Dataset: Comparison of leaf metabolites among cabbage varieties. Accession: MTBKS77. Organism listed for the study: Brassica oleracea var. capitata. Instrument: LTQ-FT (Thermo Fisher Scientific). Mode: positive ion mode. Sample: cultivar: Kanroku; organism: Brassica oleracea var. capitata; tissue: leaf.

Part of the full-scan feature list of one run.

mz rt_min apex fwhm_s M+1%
735.571 50.58 1.1e4 29 -
1123.795 50.58 9.8e3 20 -
732.612 50.58 8.5e3 24 -
309.997 50.62 2.9e4 37 -
424.363 50.62 2.3e4 13 -
1139.696 50.62 1.2e4 38 -
377.037 50.65 2.4e4 51 -
236.177 50.65 1.5e4 49 -
1101.767 50.65 1.0e4 86 -
1118.764 50.65 9.5e3 36 -
780.515 50.65 9.2e3 41 -
702.536 50.68 1.3e4 38 -
1124.721 50.71 3.8e4 38 -
308.000 50.74 3.8e4 20 -
309.997 50.74 2.7e4 19 -
851.253 50.74 1.4e4 33 -
732.479 50.74 8.1e3 20 -
810.938 50.74 7.2e3 15 -
537.149 50.77 6.6e3 20 -
1139.575 50.80 1.6e4 108 -
810.455 50.83 6.8e3 36 -
737.495 50.86 1.8e4 12 -
539.619 50.86 1.6e4 14 -
724.455 50.86 5.9e3 14 -
726.480 50.89 2.6e4 21 -
811.920 50.89 2.3e4 30 -
641.271 50.92 1.4e4 45 -
924.272 50.92 1.1e4 16 -
844.688 50.92 1.1e4 26 -
1126.606 50.92 8.3e3 17 -
1021.767 50.95 1.3e4 34 -
1186.182 50.95 1.0e4 19 -
768.583 50.95 9.4e3 14 -
736.492 50.97 2.5e4 35 -
850.253 50.97 1.8e4 20 -
1359.812 50.97 1.5e4 19 -
1368.384 50.97 9.1e3 10 -
249.206 50.97 8.7e3 24 -
726.300 50.97 7.3e3 17 -
885.508 50.97 6.6e3 12 -
493.117 51.00 3.8e4 135 -
589.483 51.00 2.5e4 29 -
1317.755 51.00 2.1e4 42 -
773.518 51.00 1.7e4 22 -
721.453 51.00 1.1e4 12 -
1123.794 51.00 1.1e4 24 -
382.029 51.03 3.2e4 44 -
378.018 51.03 1.8e4 24 -
751.536 51.03 1.3e4 28 -
235.165 51.03 1.1e4 10 -
789.493 51.03 9.2e3 13 -
308.000 51.06 4.3e4 20 -
828.658 51.06 2.2e4 33 -
738.480 51.06 2.1e4 12 -
1019.750 51.06 1.9e4 34 -
280.263 51.06 1.5e4 8 -
1121.733 51.06 1.3e4 149 -
597.488 51.06 1.1e4 25 -
727.348 51.06 9.4e3 13 -
1139.732 51.06 8.7e3 19 -
1102.636 51.06 8.0e3 22 -
541.281 51.08 1.6e4 40 -
630.191 51.08 1.4e4 44 -
1119.655 51.08 1.4e4 107 -
379.047 51.08 1.1e4 36 -
359.746 51.08 1.0e4 10 -
1038.794 51.08 8.9e3 10 -
622.408 51.08 8.6e3 15 -
769.527 51.08 7.1e3 13 -
611.264 51.11 4.9e3 17 -
946.648 51.14 2.1e4 18 63
1140.699 51.14 1.1e4 36 -
829.661 51.14 1.1e4 12 -
643.588 51.17 2.3e4 100 -
235.174 51.17 1.5e4 22 -
1118.764 51.17 9.7e3 12 -
235.165 51.17 9.6e3 35 -
727.336 51.17 8.0e3 21 -
726.300 51.17 7.7e3 17 -
336.326 51.20 4.4e4 10 -
376.021 51.20 2.4e4 17 -
824.544 51.20 1.1e4 13 -
738.508 51.20 8.4e3 20 -
1315.740 51.22 2.3e4 75 -
1020.754 51.22 1.4e4 24 -
311.001 51.22 7.5e3 12 -
336.326 51.25 4.9e4 9 -
1066.643 51.25 1.4e4 26 -
223.513 51.25 1.1e4 18 -
1104.708 51.25 9.6e3 19 -
496.117 51.25 8.9e3 18 -
376.057 51.25 4.8e3 19 -
628.217 51.25 4.5e3 10 -
311.995 51.28 1.5e4 46 -
537.149 51.28 9.7e3 19 -
1139.617 51.28 7.1e3 18 -
336.319 51.28 6.0e3 16 -
1106.601 51.28 5.5e3 12 -
658.510 51.31 2.1e4 33 -
724.457 51.31 7.8e3 17 -
724.509 51.31 6.6e3 7 -
236.187 51.34 6.8e3 13 -
866.460 51.34 5.9e3 16 -
732.580 51.37 4.3e4 28 -
1464.121 51.37 2.2e4 20 88
732.500 51.37 1.9e4 27 34
235.185 51.37 1.2e4 67 -
1101.633 51.37 1.2e4 52 -
810.437 51.37 1.1e4 76 -
235.187 51.37 6.8e3 51 -
308.000 51.40 4.9e4 30 -
1124.508 51.40 6.5e3 11 -
309.998 51.43 4.1e4 42 -
1340.837 51.43 2.7e4 30 89
733.531 51.43 2.6e4 21 29
366.272 51.43 1.9e4 26 -
1177.199 51.43 1.9e4 18 -
924.272 51.43 1.3e4 23 -
1085.694 51.43 1.3e4 11 -
376.051 51.43 1.2e4 123 -
1118.765 51.43 1.0e4 24 -
824.543 51.43 7.6e3 11 -
378.018 51.46 1.9e4 25 -
1140.741 51.49 9.0e3 16 -
381.040 51.49 6.9e3 32 -
1176.195 51.52 2.1e4 32 123
754.545 51.52 1.8e4 30 -
614.483 51.52 1.7e4 23 -
818.916 51.52 1.1e4 22 -
1125.541 51.52 8.1e3 17 -
1120.654 51.52 7.0e3 50 -
570.510 51.52 6.1e3 18 -
1015.501 51.55 1.1e4 12 -
727.399 51.55 5.4e3 23 -
1439.023 51.58 1.2e4 20 -
1038.794 51.58 9.6e3 16 -
829.659 51.58 8.2e3 11 -
727.381 51.58 7.9e3 21 -
734.496 51.58 6.5e3 11 -
1318.758 51.61 2.0e4 75 -
818.413 51.61 1.9e4 40 -
644.592 51.61 1.4e4 27 -
885.508 51.61 8.9e3 10 -
885.553 51.64 4.2e4 106 63
1122.647 51.64 1.6e4 30 -
497.111 51.64 1.5e4 35 -
704.209 51.64 1.2e4 54 -
1123.506 51.64 1.0e4 33 -
1119.766 51.64 9.7e3 17 -
378.018 51.67 2.1e4 32 -
1316.743 51.67 2.0e4 78 -
235.174 51.67 1.6e4 19 -
732.485 51.67 1.1e4 23 -
609.238 51.67 1.1e4 22 -
666.603 51.70 1.9e4 70 -
493.117 51.72 2.8e4 11 -
727.510 51.72 1.9e4 51 -
794.506 51.72 1.8e4 10 -
539.614 51.72 1.5e4 12 -
379.029 51.72 1.3e4 33 -
610.306 51.72 8.9e3 29 -
612.289 51.72 8.6e3 14 -
382.029 51.75 3.6e4 16 -
570.458 51.75 2.4e4 48 54
1036.777 51.75 1.5e4 63 95
796.594 51.78 1.8e4 26 -
1140.698 51.78 9.5e3 13 -
381.027 51.78 7.6e3 48 -
810.900 51.81 2.9e4 23 -
392.287 51.81 2.1e4 7 -
726.344 51.81 1.5e4 21 -
628.172 51.81 7.3e3 13 -
377.032 51.83 1.8e4 121 -
539.626 51.83 1.4e4 54 -
1370.383 51.86 2.7e4 177 81
1139.575 51.86 2.0e4 98 -
726.495 51.86 1.3e4 22 -
1139.732 51.86 1.3e4 67 -
778.233 51.86 1.1e4 13 -
810.939 51.86 1.0e4 25 -
609.314 51.86 9.7e3 11 -
235.165 51.86 9.6e3 8 -
308.000 51.89 4.6e4 26 -
727.393 51.89 8.4e3 14 -
625.276 51.91 2.1e4 119 -
223.518 51.91 1.3e4 21 -
1124.798 51.91 1.2e4 91 -
1119.770 51.91 5.9e3 13 -
999.558 51.94 3.4e4 21 67
526.431 51.94 2.0e4 26 -
539.617 51.94 1.5e4 10 -
391.274 51.94 1.2e4 26 -
1101.611 51.94 1.1e4 51 -
625.457 51.94 1.1e4 16 -
235.185 51.97 1.4e4 94 -
382.029 51.99 3.7e4 8 -
610.259 51.99 2.0e4 39 -
1085.694 51.99 1.1e4 26 -
796.522 52.02 1.4e4 13 -
381.035 52.05 4.4e4 19 -
